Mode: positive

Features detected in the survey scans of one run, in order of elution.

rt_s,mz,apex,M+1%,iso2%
816,337.274,9.2e0,-,-
816,271.090,5.1e0,-,-
816,166.997,5.1e0,-,-
816,149.033,4.1e0,-,-
817,447.245,2.4e1,-,-
817,140.957,1.8e1,-,-
817,101.012,1.3e1,-,-
817,159.965,7.1e0,-,-
817,130.971,6.1e0,-,-
817,465.261,3.0e1,-,-
817,112.348,2.0e0,-,-
818,160.982,4.1e0,-,-
820,393.813,4.1e0,-,-
821,422.389,5.1e0,-,-
821,113.013,2.8e1,-,-
821,147.939,4.1e0,-,-
821,126.970,3.0e0,-,-
822,158.966,2.6e1,-,-
822,101.010,1.4e1,-,-
822,578.184,9.1e0,-,-
822,314.896,6.1e0,-,-
822,539.205,2.1e1,-,-
822,245.882,1.9e1,-,-
822,290.613,1.2e1,-,-
823,447.254,2.7e1,-,-
823,117.960,1.3e1,-,-
823,113.069,4.1e0,-,-
823,112.518,3.3e1,-,-
824,223.994,2.9e1,-,-
824,142.994,2.5e1,-,-
824,795.530,6.1e0,-,-
824,241.891,2.8e1,-,-
824,108.021,6.3e0,-,-
825,113.967,2.7e1,-,-
825,145.956,2.5e1,-,-
825,465.259,2.0e1,-,-
825,286.920,1.3e1,-,-
825,102.509,6.1e0,-,-
826,140.958,1.4e1,-,-
826,526.443,5.1e0,-,-
